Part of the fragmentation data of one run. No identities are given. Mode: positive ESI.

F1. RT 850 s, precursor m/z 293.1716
mz_array = [81.0334, 90.9750, 90.9957, 99.0790, 122.0305, 136.0873, 136.1494, 179.8952, 207.0934, 217.9515, 231.9442, 249.1597, 252.1913, 260.9200, 275.1605, 277.1422, 284.1838, 293.1690];
intensity_array = [52, 35, 5, 49, 100, 82, 4, 30, 27, 18, 10, 16, 77, 13, 60, 53, 28, 16];

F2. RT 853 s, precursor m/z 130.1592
mz_array = [60.9864, 62.9287, 62.9479, 82.9791, 86.0961, 99.9774, 100.0016, 100.0151, 100.0349, 105.0405, 105.0588, 130.1568];
intensity_array = [30, 100, 13, 42, 19, 69, 7, 5, 3, 25, 5, 53];

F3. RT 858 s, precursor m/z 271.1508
mz_array = [88.9964, 131.0486, 139.0721, 139.1221, 143.9948, 149.0688, 159.1128, 170.9243, 170.9732, 170.9989, 198.1347, 204.9266, 225.0567, 225.0747];
intensity_array = [4, 34, 49, 4, 51, 10, 15, 100, 7, 4, 9, 43, 36, 16];

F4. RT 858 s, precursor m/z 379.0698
mz_array = [82.9300, 83.0836, 89.0574, 115.0750, 177.0883, 179.0682, 204.0079, 215.1280, 218.1157, 225.1261, 233.1446, 238.0259, 239.2181, 276.1945, 277.1925, 301.9342, 321.2478, 333.2037];
intensity_array = [21, 32, 17, 20, 19, 24, 100, 20, 13, 16, 17, 87, 19, 20, 15, 23, 32, 16];

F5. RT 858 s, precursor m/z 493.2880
mz_array = [125.0950, 140.1436, 184.1695, 232.9073, 301.9319, 326.1926, 340.1953, 349.0504, 358.8537, 366.0286, 371.7900, 379.0720, 379.2060, 393.2204, 403.0945, 422.2873, 477.2787, 493.2899];
intensity_array = [4, 4, 100, 8, 9, 4, 5, 6, 4, 5, 4, 14, 4, 6, 4, 4, 7, 31];

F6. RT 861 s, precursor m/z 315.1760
mz_array = [80.9471, 136.0630, 140.1379, 151.1120, 156.0140, 162.9362, 173.8875, 212.0744, 225.0156, 227.1400, 227.1799, 255.1499, 257.0869, 258.8500, 259.1264, 260.0792, 304.2610, 315.1766];
intensity_array = [11, 13, 5, 16, 12, 5, 6, 13, 6, 11, 2, 12, 3, 3, 15, 1, 1, 100];

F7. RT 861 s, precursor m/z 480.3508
mz_array = [60.0796, 85.0639, 109.0622, 200.9516, 225.1065, 248.1006, 283.0587, 284.1850, 325.1361, 343.0436, 345.1843, 347.0369, 369.8686, 377.8926, 378.8412, 414.0834, 426.2757, 480.3523];
intensity_array = [8, 14, 9, 6, 6, 7, 5, 5, 8, 12, 8, 17, 8, 17, 6, 9, 8, 100];

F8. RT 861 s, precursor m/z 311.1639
mz_array = [82.0738, 98.9765, 125.0185, 141.9010, 147.9957, 166.0594, 167.1011, 179.9054, 197.0795, 208.9162, 217.1410, 223.1598, 223.1734, 238.8544, 244.9429, 265.1420, 279.1518, 293.1712];
intensity_array = [50, 48, 51, 36, 62, 13, 37, 30, 72, 41, 21, 27, 16, 80, 27, 58, 49, 100];

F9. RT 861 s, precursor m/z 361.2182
mz_array = [90.9767, 91.0296, 142.0822, 158.9631, 194.0939, 202.1051, 219.0977, 226.9517, 238.8750, 252.0592, 252.0896, 257.2266, 273.2306, 301.2955, 329.1903, 332.2289, 356.0243, 361.2143];
intensity_array = [100, 3, 18, 16, 6, 26, 8, 10, 10, 9, 3, 12, 3, 6, 19, 14, 2, 98];

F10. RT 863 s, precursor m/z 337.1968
mz_array = [80.9467, 81.0287, 89.0582, 93.0670, 123.0396, 124.1104, 137.0632, 153.0521, 159.1015, 162.0385, 223.8957, 226.9906, 233.9877, 252.9115, 281.1351, 305.1721, 306.1728, 337.1968];
intensity_array = [11, 36, 13, 28, 15, 16, 24, 13, 6, 53, 11, 5, 11, 34, 8, 19, 29, 100];

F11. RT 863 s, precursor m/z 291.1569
mz_array = [80.9474, 107.0831, 108.0173, 108.0277, 125.0932, 147.8485, 160.1303, 172.9423, 179.0658, 203.1425, 211.0654, 217.9976, 232.8695, 245.0274, 245.1513, 266.8549, 275.1608, 291.1533];
intensity_array = [49, 5, 16, 8, 17, 30, 71, 56, 42, 29, 19, 6, 40, 17, 27, 26, 36, 100];

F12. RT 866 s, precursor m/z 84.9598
mz_array = [79.9411];
intensity_array = [100];

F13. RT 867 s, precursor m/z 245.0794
mz_array = [84.9590, 85.9942, 106.0646, 107.0869, 107.1254, 111.0109, 113.9066, 136.9032, 138.9142, 138.9476, 138.9740, 154.0626, 165.2085, 204.8896, 206.1018, 206.1532, 231.0988, 231.1641];
intensity_array = [32, 39, 81, 84, 6, 15, 48, 20, 100, 9, 6, 70, 6, 61, 82, 5, 93, 3];

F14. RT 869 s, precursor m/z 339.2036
mz_array = [82.9417, 91.0530, 136.0605, 136.8553, 142.9383, 166.0948, 188.9814, 192.1138, 209.1139, 223.0930, 250.9634, 264.8300, 276.1661, 283.2666, 295.1689, 307.1863, 308.1550, 321.1629];
intensity_array = [25, 84, 34, 70, 78, 53, 74, 53, 59, 79, 62, 46, 78, 54, 50, 100, 79, 32];

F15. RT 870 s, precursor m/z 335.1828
mz_array = [64.9784, 91.0536, 114.0376, 132.0535, 133.0288, 143.9870, 160.0459, 176.0694, 177.0748, 200.9374, 203.1162, 208.0927, 211.9280, 228.1212, 238.1397, 273.8335, 305.2095, 335.1823];
intensity_array = [33, 23, 22, 29, 32, 20, 20, 27, 23, 23, 15, 26, 19, 14, 22, 15, 35, 100];

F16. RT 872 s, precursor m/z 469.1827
mz_array = [60.9581, 73.0581, 81.0702, 132.0070, 152.0760, 196.0705, 209.0773, 226.9493, 244.8679, 250.0911, 295.1488, 309.1288, 319.1124, 331.2219, 411.1927, 428.8230, 453.2445, 469.1835];
intensity_array = [15, 17, 17, 10, 9, 13, 9, 17, 10, 9, 13, 13, 11, 18, 22, 10, 9, 100];

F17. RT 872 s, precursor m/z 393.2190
mz_array = [82.9454, 89.0584, 123.1185, 125.1225, 129.9906, 153.0495, 202.1074, 235.1289, 247.1249, 256.0589, 257.0986, 335.1765, 348.3865, 353.1225, 363.1641, 375.2118, 377.2292, 393.2168];
intensity_array = [9, 13, 19, 9, 11, 15, 10, 9, 8, 19, 37, 25, 6, 11, 50, 21, 41, 100];

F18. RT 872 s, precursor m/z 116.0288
mz_array = [60.9859, 62.9293, 73.0847, 91.0516, 91.1053];
intensity_array = [35, 39, 98, 100, 3];

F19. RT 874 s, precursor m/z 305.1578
mz_array = [84.0784, 90.9794, 101.0236, 130.9547, 174.8757, 184.8817, 186.9086, 189.0215, 193.1133, 209.0181, 216.1470, 230.9236, 232.8843, 244.2264, 265.0589, 277.3397, 289.1354, 305.1571];
intensity_array = [7, 7, 15, 6, 5, 4, 14, 5, 17, 5, 5, 7, 10, 9, 5, 4, 7, 100];

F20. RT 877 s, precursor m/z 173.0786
mz_array = [71.0853, 84.1134, 85.9414, 86.9489, 87.9519, 87.9776, 88.0014, 96.9594, 97.9648, 100.9320, 101.0801, 101.0917, 101.9410, 101.9895, 107.0684, 132.0874, 146.0836];
intensity_array = [100, 17, 25, 53, 58, 6, 2, 40, 36, 40, 17, 5, 88, 4, 14, 26, 57];

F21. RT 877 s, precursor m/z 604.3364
mz_array = [80.0538, 89.0593, 134.0887, 177.1131, 216.9194, 288.9207, 398.8194, 410.0491, 443.1296, 469.8156, 471.7236, 491.8511, 512.7151, 520.7240, 522.1353, 523.1213, 560.9124, 604.3340];
intensity_array = [8, 7, 3, 12, 9, 6, 4, 6, 5, 5, 3, 4, 5, 4, 5, 4, 7, 100];

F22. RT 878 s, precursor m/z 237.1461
mz_array = [64.9756, 67.0524, 72.0793, 96.9671, 96.9801, 124.9678, 143.0270, 143.0523, 157.8965, 157.9487, 207.0991];
intensity_array = [54, 65, 60, 19, 4, 37, 28, 2, 100, 4, 38];

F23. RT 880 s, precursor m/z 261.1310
mz_array = [62.9818, 62.9977, 67.8941, 84.9579, 85.0775, 101.0610, 101.1096, 157.8956, 196.8777, 200.2000, 204.1405, 205.0289, 205.0849, 205.9685, 219.1744, 220.9343, 227.2368, 261.1305];
intensity_array = [13, 2, 2, 10, 3, 19, 1, 6, 6, 9, 15, 16, 2, 2, 21, 4, 2, 100];

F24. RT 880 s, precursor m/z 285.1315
mz_array = [63.0001, 69.0709, 69.0879, 74.0603, 82.9432, 98.9834, 101.0207, 101.0502, 141.9564, 185.0755, 185.1702, 199.9076, 200.9986, 202.1052, 222.0508, 223.8250, 239.8583, 285.1308];
intensity_array = [68, 46, 10, 59, 16, 60, 41, 4, 24, 11, 62, 24, 25, 34, 28, 8, 40, 100];

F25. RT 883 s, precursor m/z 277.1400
mz_array = [80.9477, 84.9581, 97.0238, 107.0866, 123.0799, 124.1106, 131.1248, 131.1599, 155.9043, 166.1086, 178.9761, 187.8518, 198.8999, 236.1985, 245.8198, 262.0238, 275.1332, 277.1391];
intensity_array = [83, 45, 62, 69, 37, 100, 100, 14, 15, 17, 47, 27, 59, 47, 12, 17, 12, 94];

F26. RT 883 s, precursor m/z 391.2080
mz_array = [67.0158, 80.9480, 86.0961, 193.0813, 199.1129, 202.1087, 274.7983, 277.0691, 277.1370, 283.1671, 287.1495, 290.1837, 300.1898, 302.9200, 313.9333, 319.1820, 331.1811, 391.2085];
intensity_array = [33, 17, 21, 14, 16, 17, 17, 14, 14, 19, 18, 14, 19, 27, 18, 16, 29, 100];

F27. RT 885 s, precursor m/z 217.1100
mz_array = [70.0635, 70.0818, 70.0930, 71.0918, 76.9314, 83.0838, 84.9580, 97.9980, 98.0481, 111.0796, 155.1565, 177.0911, 207.9461];
intensity_array = [42, 7, 4, 6, 12, 40, 65, 100, 6, 20, 3, 32, 39];

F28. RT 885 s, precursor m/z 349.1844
mz_array = [76.9075, 90.9763, 102.9073, 109.0618, 110.9883, 123.0430, 123.0807, 125.9043, 151.8518, 233.0793, 245.1496, 281.0716, 291.1481, 319.1506, 333.1637, 333.1987, 342.7210, 349.1837];
intensity_array = [7, 8, 6, 20, 10, 17, 11, 5, 3, 31, 22, 19, 31, 10, 4, 15, 5, 100];

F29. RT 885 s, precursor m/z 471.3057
mz_array = [83.0071, 84.0784, 87.9818, 102.0914, 123.1182, 170.1152, 184.1696, 247.0477, 294.1779, 306.1555, 381.0104, 391.1020, 409.7873, 425.3077, 427.0800, 429.2420, 456.3171, 471.3005];
intensity_array = [10, 6, 5, 100, 26, 16, 21, 15, 10, 9, 15, 5, 7, 13, 5, 9, 4, 36];

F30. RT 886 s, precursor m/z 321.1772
mz_array = [64.9770, 84.0784, 107.0094, 123.1154, 124.9918, 128.0672, 135.0902, 136.0618, 136.0757, 150.0130, 207.1185, 226.1653, 265.2271, 289.1348, 291.1044, 291.1550, 294.0204, 305.1731];
intensity_array = [55, 100, 93, 33, 100, 52, 54, 63, 85, 51, 33, 92, 53, 28, 32, 61, 25, 73];

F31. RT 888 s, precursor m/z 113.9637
mz_array = [70.0663, 72.9357, 72.9587, 72.9709, 72.9848, 73.0271, 74.0228, 74.9386];
intensity_array = [100, 85, 11, 5, 43, 2, 49, 17];

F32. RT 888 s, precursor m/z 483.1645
mz_array = [79.0151, 106.9506, 133.0634, 221.0487, 239.1247, 260.1702, 263.0287, 267.1523, 280.8895, 309.9427, 320.1247, 325.1623, 357.1833, 391.1939, 398.8449, 437.8060, 465.1502, 483.1651];
intensity_array = [21, 19, 64, 13, 12, 24, 15, 15, 22, 23, 14, 13, 27, 12, 19, 27, 24, 100];

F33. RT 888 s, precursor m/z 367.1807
mz_array = [64.9785, 64.9895, 80.0220, 82.9444, 97.0600, 123.0428, 157.8954, 166.0549, 184.1326, 184.8849, 189.0403, 221.1362, 253.0386, 285.7907, 293.2409, 294.8134, 321.2032, 330.9041];
intensity_array = [53, 42, 90, 85, 64, 41, 46, 36, 61, 47, 31, 37, 100, 35, 31, 53, 62, 30];

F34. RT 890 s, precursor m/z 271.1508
mz_array = [62.0602, 84.9594, 84.9861, 157.0437, 195.0329, 197.1044, 197.1403, 197.1719, 206.8585, 229.1163, 271.1492];
intensity_array = [64, 62, 4, 17, 9, 43, 5, 4, 17, 23, 100];

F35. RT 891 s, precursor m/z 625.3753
mz_array = [65.0943, 67.0156, 133.0844, 264.3332, 288.9256, 321.1348, 333.6954, 397.8297, 424.8921, 500.1548, 502.0283, 549.0355, 559.9362, 560.7753, 564.3369, 581.8082, 592.6285, 625.3740];
intensity_array = [5, 11, 14, 18, 8, 5, 24, 9, 7, 8, 8, 5, 9, 6, 10, 25, 5, 100];

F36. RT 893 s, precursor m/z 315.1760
mz_array = [65.0979, 87.0425, 99.0420, 123.1169, 133.0676, 156.1360, 173.0791, 175.9163, 182.9675, 202.1087, 202.1534, 211.1155, 226.2153, 236.9127, 271.1887, 281.0548, 300.1612, 315.1795];
intensity_array = [17, 88, 43, 100, 28, 72, 60, 14, 11, 95, 10, 60, 65, 16, 75, 38, 23, 62];

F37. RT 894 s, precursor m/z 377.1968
mz_array = [90.9771, 209.0750, 247.8567, 275.8542, 277.1969, 278.2073, 291.1594, 304.2054, 313.7966, 316.8535, 317.1618, 317.8780, 319.7601, 321.2518, 324.2161, 341.2100, 342.1689, 359.2169];
intensity_array = [47, 42, 100, 71, 42, 29, 57, 22, 28, 19, 18, 26, 30, 34, 33, 32, 30, 19];

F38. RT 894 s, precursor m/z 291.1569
mz_array = [80.9480, 90.9765, 132.8276, 156.1305, 160.1331, 164.9993, 165.0749, 166.8904, 189.0213, 189.0455, 198.1219, 198.1752, 220.8596, 222.0019, 225.9651, 240.9095, 261.1462, 261.1929];
intensity_array = [59, 60, 17, 7, 53, 100, 66, 29, 55, 13, 80, 4, 79, 37, 14, 4, 68, 6];

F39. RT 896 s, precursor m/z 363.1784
mz_array = [68.0473, 90.9765, 143.0712, 157.1016, 158.9285, 188.9688, 194.1126, 203.0509, 219.0961, 249.1005, 250.9774, 278.9061, 290.2099, 299.1682, 303.0844, 321.9968, 347.1797, 363.1763];
intensity_array = [20, 30, 5, 6, 15, 13, 9, 33, 23, 6, 6, 8, 12, 5, 8, 5, 5, 100];

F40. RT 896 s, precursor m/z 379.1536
mz_array = [81.0684, 108.0408, 123.0783, 125.0348, 189.0214, 204.1384, 219.1671, 226.9395, 238.1120, 261.1482, 277.1878, 291.1891, 293.1089, 323.2682, 349.1476, 358.2479, 363.1209, 363.1733];
intensity_array = [36, 25, 100, 40, 33, 32, 48, 33, 26, 28, 55, 40, 28, 31, 55, 37, 39, 24];

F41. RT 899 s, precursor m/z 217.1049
mz_array = [62.0592, 80.9492, 80.9836, 82.9435, 115.0048, 136.0740, 136.9281, 155.0246, 163.1313, 175.1109, 175.1790, 184.2043, 217.1027];
intensity_array = [47, 100, 3, 38, 41, 13, 46, 22, 15, 56, 3, 70, 65];

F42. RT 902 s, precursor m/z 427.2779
mz_array = [107.0841, 123.1167, 133.0630, 140.1442, 142.9359, 181.0802, 183.0596, 214.0397, 238.1053, 253.0815, 258.1669, 269.1727, 338.8560, 360.0835, 369.2347, 381.2796, 409.2515, 427.2798];
intensity_array = [31, 58, 21, 69, 11, 33, 14, 13, 12, 18, 15, 11, 13, 15, 17, 11, 27, 100];

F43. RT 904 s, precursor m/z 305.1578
mz_array = [63.0860, 84.0553, 84.9579, 112.9923, 113.0130, 115.9724, 118.0851, 118.1274, 123.1177, 174.9909, 175.0523, 187.1426, 212.2144, 231.0882, 275.1254, 289.1743, 290.2034, 305.1596];
intensity_array = [1, 3, 5, 12, 2, 2, 16, 1, 10, 14, 1, 1, 1, 9, 5, 4, 4, 100];

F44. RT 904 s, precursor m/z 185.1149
mz_array = [71.0841, 84.9593, 90.8790, 94.0591, 96.9624, 97.9377, 97.9649, 97.9834, 98.9604, 99.0549, 100.9555, 101.0541, 101.9621, 128.1395, 130.1600, 183.0474];
intensity_array = [25, 42, 8, 28, 20, 22, 21, 3, 23, 10, 16, 2, 34, 8, 100, 9];

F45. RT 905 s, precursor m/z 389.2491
mz_array = [64.9764, 90.9771, 136.0605, 151.1461, 192.0291, 194.9323, 210.9216, 239.8914, 241.8777, 247.0996, 256.8456, 269.1676, 289.1332, 300.0050, 301.9562, 305.1685, 348.0824, 389.2498];
intensity_array = [4, 5, 9, 5, 5, 4, 4, 5, 6, 11, 8, 5, 4, 6, 7, 7, 4, 100];

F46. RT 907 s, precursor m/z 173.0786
mz_array = [70.0657, 72.9367, 86.9504, 90.9009, 96.9597, 97.1345, 97.9657, 128.8390, 145.0732, 146.0838, 146.1258, 147.0849, 147.1762];
intensity_array = [15, 16, 4, 6, 14, 4, 15, 3, 19, 100, 5, 19, 3];

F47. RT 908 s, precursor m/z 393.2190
mz_array = [69.0679, 80.0233, 121.0635, 123.1160, 124.1107, 180.9922, 194.0907, 235.1302, 247.0021, 257.1088, 258.1465, 277.1711, 319.0902, 320.1853, 344.8962, 361.1949, 364.1150, 376.2156];
intensity_array = [54, 100, 55, 44, 66, 46, 36, 29, 24, 27, 25, 38, 50, 25, 34, 55, 24, 32];

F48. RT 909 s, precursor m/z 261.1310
mz_array = [88.0735, 106.0737, 111.0443, 111.0777, 114.9825, 115.0378, 115.0639, 117.0728, 139.9939, 214.2183, 261.1311];
intensity_array = [9, 6, 25, 2, 10, 10, 2, 3, 2, 4, 100];

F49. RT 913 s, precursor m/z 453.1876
mz_array = [62.9812, 195.0965, 205.0854, 253.0999, 271.9747, 281.1869, 303.1467, 309.1594, 339.1730, 355.7788, 386.9229, 391.7808, 396.2094, 406.8792, 420.2281, 423.7687, 437.2464, 453.1873];
intensity_array = [6, 3, 4, 4, 6, 4, 5, 5, 6, 5, 7, 7, 4, 3, 5, 5, 5, 100];

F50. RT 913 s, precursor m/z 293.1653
mz_array = [74.0566, 85.0765, 86.9547, 86.9894, 90.9762, 95.9574, 101.0593, 107.0844, 161.1337, 169.0477, 172.9531, 201.8608, 212.9490, 221.8826, 239.0663, 243.2402, 263.8886, 263.9253];
intensity_array = [4, 5, 41, 3, 100, 9, 33, 23, 29, 19, 18, 4, 19, 5, 6, 7, 16, 3];

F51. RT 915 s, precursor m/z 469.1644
mz_array = [80.9499, 82.9437, 83.0470, 90.9774, 107.0868, 135.0776, 138.0616, 140.1435, 196.1042, 210.0806, 248.1055, 302.0411, 331.0170, 356.8713, 383.1816, 411.2720, 450.7468, 469.1620];
intensity_array = [15, 15, 23, 10, 10, 21, 12, 22, 14, 8, 4, 6, 8, 5, 6, 20, 8, 100];

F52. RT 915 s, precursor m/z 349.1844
mz_array = [82.9458, 123.1142, 125.0949, 143.0937, 145.0999, 161.0162, 195.8560, 219.1012, 221.0732, 223.0957, 247.1351, 270.8946, 303.9124, 319.1889, 332.0748, 333.1963, 333.2534, 349.1831];
intensity_array = [5, 11, 13, 16, 12, 12, 5, 9, 19, 5, 12, 4, 10, 3, 2, 11, 1, 100];

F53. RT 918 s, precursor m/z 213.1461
mz_array = [60.0810, 80.9465, 80.9643, 84.9607, 84.9795, 100.0753, 101.0584, 101.0938, 110.0975, 122.9459, 122.9800, 123.1157, 133.9311, 138.9716, 152.1063, 159.0995, 169.1328, 213.1452];
intensity_array = [44, 18, 5, 21, 6, 39, 34, 2, 21, 26, 3, 16, 22, 14, 20, 9, 32, 100];

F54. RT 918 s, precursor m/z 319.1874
mz_array = [62.0650, 64.9761, 67.0521, 89.0579, 109.0659, 109.1077, 119.0847, 124.8935, 135.9283, 138.9317, 185.9426, 185.9763, 219.1387, 219.1660, 230.2412, 232.8499, 262.0633, 319.1875];
intensity_array = [26, 46, 51, 32, 100, 5, 69, 12, 10, 5, 48, 6, 29, 4, 7, 65, 4, 66];

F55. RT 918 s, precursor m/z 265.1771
mz_array = [92.0477, 136.9884, 137.0131, 137.0269, 156.8892, 156.9126, 207.1333, 207.9554, 217.8011, 238.9099, 253.7664, 253.8391];
intensity_array = [100, 98, 15, 7, 54, 12, 51, 4, 6, 13, 6, 25];

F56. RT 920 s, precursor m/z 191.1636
mz_array = [84.9579, 100.9894, 101.0115, 145.0139, 149.1412];
intensity_array = [81, 53, 7, 100, 7];

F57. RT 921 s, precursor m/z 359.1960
mz_array = [80.9478, 85.0646, 90.9773, 91.0197, 97.0611, 164.1613, 184.8914, 237.0558, 252.9089, 257.2371, 257.8628, 270.2706, 289.2849, 318.7058, 328.7954, 346.1467, 346.2077];
intensity_array = [17, 46, 100, 5, 28, 20, 47, 15, 54, 28, 72, 36, 7, 26, 6, 60, 5];

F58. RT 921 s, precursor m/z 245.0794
mz_array = [84.9592, 161.0583, 170.1521, 170.1957, 172.0174, 172.0453, 172.9303, 172.9666, 173.0842, 173.1184, 184.0963, 195.9963];
intensity_array = [58, 24, 59, 4, 41, 7, 29, 4, 100, 10, 7, 7];

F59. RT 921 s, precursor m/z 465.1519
mz_array = [97.0280, 125.0202, 277.8399, 322.8878, 333.1069, 336.0956, 348.9985, 351.1042, 361.1593, 365.2623, 377.1541, 382.7336, 384.4430, 405.2596, 407.0908, 407.1954, 419.8276, 465.1474];
intensity_array = [19, 12, 10, 12, 11, 4, 11, 15, 8, 4, 7, 11, 28, 7, 5, 6, 4, 100];

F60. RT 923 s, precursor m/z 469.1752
mz_array = [123.0388, 135.0767, 166.1563, 182.0848, 198.0815, 200.0427, 202.1090, 240.1318, 279.1157, 291.8821, 351.1779, 351.2059, 353.1566, 379.2107, 396.2149, 410.2530, 428.7599, 469.1819];
intensity_array = [11, 7, 8, 6, 9, 5, 6, 10, 5, 6, 12, 5, 15, 6, 6, 8, 6, 100];

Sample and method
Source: Homo sapiens
Acquired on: 6540 Q-TOF LC/MS
Sample: treatment: IL-12/IL-18 cytokines; material: MAIT cells (CD161+ TCR Va7.2+), intracellular extract; time: 16 h
Study: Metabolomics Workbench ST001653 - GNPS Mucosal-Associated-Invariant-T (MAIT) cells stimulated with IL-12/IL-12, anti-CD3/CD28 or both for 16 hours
